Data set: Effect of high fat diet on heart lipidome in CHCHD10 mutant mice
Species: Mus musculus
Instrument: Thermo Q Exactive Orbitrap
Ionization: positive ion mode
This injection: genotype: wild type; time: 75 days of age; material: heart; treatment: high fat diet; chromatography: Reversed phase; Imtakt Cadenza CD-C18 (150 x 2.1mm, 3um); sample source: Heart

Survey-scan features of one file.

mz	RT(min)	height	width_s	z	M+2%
482.3240	5.39	4.4e5	6	-	-
538.3500	5.39	3.8e5	8	-	-
512.3346	5.39	3.4e5	6	-	-
592.3364	5.41	6.5e6	8	1	5
608.3106	5.41	3.0e6	8	1	20
580.4404	5.41	1.7e6	8	1	-
622.4517	5.41	1.1e6	7	1	-
1021.6231	5.41	1.1e6	6	1	-
366.3360	5.41	9.7e5	6	1	-
1043.6052	5.41	9.2e5	6	-	-
1113.6843	5.41	8.6e5	7	1	-
492.3670	5.41	6.5e5	10	-	-
1071.6373	5.41	6.4e5	5	1	-
1139.7027	5.41	6.2e5	5	-	-
876.7988	5.41	3.6e5	23	-	-
572.3337	5.43	3.5e6	7	1	-
361.2729	5.43	3.0e6	8	1	-
610.3491	5.43	1.8e6	7	1	-
1027.5760	5.43	1.3e6	7	1	22
540.2488	5.43	1.2e6	7	1	-
279.1585	5.43	5.1e5	8	-	-
1049.5575	5.43	4.6e5	7	1	-
554.2868	5.45	5.5e6	8	1	6
524.2738	5.45	5.0e6	7	1	-
536.4151	5.45	1.0e6	8	1	-
1003.5762	5.45	7.7e5	6	1	-
546.2561	5.45	6.8e5	8	1	-
1025.5581	5.45	3.2e5	6	-	-
452.2760	5.47	7.4e5	9	1	-
576.2686	5.47	7.3e5	7	1	-
578.4254	5.49	6.5e5	16	1	-
470.3728	5.49	5.6e5	8	-	-
282.2785	5.51	5.3e6	7	1	-
300.2891	5.51	3.3e6	7	1	-
639.3427	5.51	1.9e6	9	1	-
661.3252	5.51	4.2e5	9	1	-
457.3518	5.51	3.2e5	7	-	-
375.2672	5.53	3.0e5	6	-	-
593.3006	5.55	1.2e6	9	1	-
505.3296	5.55	5.2e5	7	-	-
527.3113	5.55	3.9e5	7	-	-
483.2883	5.55	3.8e5	7	-	-
615.2833	5.55	3.2e5	11	-	-
1047.6377	5.55	3.1e5	8	1	-
1039.6699	5.57	5.0e6	6	1	22
303.2312	5.57	3.0e6	7	1	-
1061.6519	5.57	1.7e6	6	1	-
337.2729	5.57	1.3e6	7	1	-
548.3336	5.57	8.5e5	7	1	-
502.3288	5.57	6.8e5	9	-	-
862.5543	5.57	6.0e5	7	1	-
997.6230	5.57	5.0e5	6	-	-
505.2700	5.57	5.0e5	7	-	-
573.3024	5.57	4.3e5	8	1	-
1019.6056	5.57	4.3e5	6	-	-
534.3981	5.57	3.9e5	15	-	-
353.2247	5.57	3.1e5	7	-	-
528.3077	5.59	4.6e6	7	1	6
470.3847	5.59	1.2e6	8	1	-
598.3485	5.59	1.1e6	7	1	-
550.2888	5.59	7.5e5	8	1	-
627.2984	5.59	6.5e5	9	1	-
604.2907	5.59	5.5e5	8	1	-
586.3477	5.59	4.6e5	6	1	-
662.2795	5.59	4.4e5	9	-	-
343.2237	5.59	3.9e5	9	1	-
387.2889	5.59	3.6e5	6	-	-
508.3387	5.61	7.1e5	7	1	-
482.3235	5.63	4.0e6	8	1	5
530.2863	5.63	1.4e6	7	1	-
450.3568	5.63	9.7e5	8	1	-
474.3578	5.63	4.1e5	8	1	-
284.3306	5.65	1.7e6	8	1	-
441.2776	5.65	3.2e5	6	-	-
481.2701	5.67	1.2e6	7	1	-
459.2881	5.67	8.4e5	7	1	11
329.2250	5.67	7.7e5	7	-	-
497.2437	5.67	4.5e5	7	-	-
430.3520	5.67	4.3e5	14	1	-
584.3108	5.69	1.1e6	8	1	-
581.3076	5.69	9.5e5	8	-	-
599.3182	5.69	6.9e5	8	1	-
665.3586	5.69	6.2e5	8	1	-
621.3007	5.69	4.4e5	7	1	-
643.3165	5.69	3.9e5	8	1	-
806.5682	5.70	6.0e5	13	-	-
619.3163	5.70	5.2e5	8	1	-
844.5979	5.70	3.6e5	8	1	-
788.6142	5.70	3.2e5	14	-	-
608.3104	5.72	3.1e6	8	1	-
500.2741	5.72	2.2e6	8	1	-
533.2843	5.72	8.7e5	9	1	-
562.3495	5.72	5.2e5	7	1	-
677.3148	5.72	3.0e5	7	1	-
596.3702	5.74	3.8e6	7	1	7
339.2888	5.74	2.7e6	8	1	3
511.3031	5.74	6.7e5	9	1	-
522.2564	5.74	4.7e5	8	-	-
618.3521	5.74	4.0e5	7	1	-
664.4292	5.74	3.5e5	7	1	-
